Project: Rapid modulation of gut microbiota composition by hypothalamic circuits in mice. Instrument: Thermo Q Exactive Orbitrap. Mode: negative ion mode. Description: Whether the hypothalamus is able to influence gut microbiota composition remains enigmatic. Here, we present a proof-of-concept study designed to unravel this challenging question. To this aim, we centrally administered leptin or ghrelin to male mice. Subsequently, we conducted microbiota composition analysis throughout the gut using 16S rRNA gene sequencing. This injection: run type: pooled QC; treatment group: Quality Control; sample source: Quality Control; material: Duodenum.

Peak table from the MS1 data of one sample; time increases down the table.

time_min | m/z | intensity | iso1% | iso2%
7.60 | 169.0517 | 2.8e5 | - | -
7.60 | 213.0079 | 2.6e5 | - | -
7.60 | 413.2772 | 2.4e5 | - | -
7.60 | 340.2244 | 2.0e5 | - | -
7.60 | 154.0157 | 1.7e5 | - | -
7.60 | 189.0358 | 1.6e5 | - | -
7.60 | 90.9975 | 1.3e5 | - | -
7.60 | 434.0224 | 1.2e5 | - | -
7.60 | 338.9723 | 1.2e5 | - | -
7.60 | 162.9836 | 1.1e5 | - | -
7.60 | 134.0009 | 9.1e4 | - | -
7.60 | 113.0006 | 8.9e4 | - | -
7.60 | 139.0050 | 8.8e4 | - | -
7.60 | 185.0231 | 7.8e4 | - | -
7.60 | 187.9426 | 7.2e4 | - | -
7.60 | 178.9782 | 6.8e4 | - | -
7.60 | 212.0418 | 6.4e4 | - | -
7.60 | 114.0209 | 6.3e4 | - | -
7.60 | 377.2043 | 5.8e4 | - | -
7.60 | 138.9719 | 5.6e4 | - | -
7.60 | 126.9064 | 5.3e4 | - | -
7.66 | 227.1406 | 7.5e5 | - | -
7.66 | 498.2889 | 5.8e5 | 28 | -
7.66 | 136.8644 | 4.1e5 | - | -
7.66 | 130.9313 | 1.2e5 | - | -
7.66 | 421.1831 | 1.1e5 | - | -
7.66 | 131.0726 | 7.3e4 | - | -
7.66 | 133.0234 | 7.3e4 | - | -
7.66 | 118.9054 | 7.2e4 | - | -
7.66 | 91.0229 | 6.8e4 | - | -
7.66 | 237.0085 | 6.3e4 | - | -
7.66 | 375.2753 | 5.1e4 | - | -
7.66 | 171.0674 | 4.5e4 | - | -
7.71 | 204.1247 | 9.5e5 | - | -
7.71 | 660.3431 | 8.8e5 | - | -
7.71 | 134.8663 | 8.6e5 | - | -
7.71 | 261.1276 | 4.4e5 | - | -
7.71 | 87.0093 | 4.2e5 | - | -
7.71 | 182.9976 | 2.1e5 | - | -
7.71 | 279.2329 | 2.0e5 | - | -
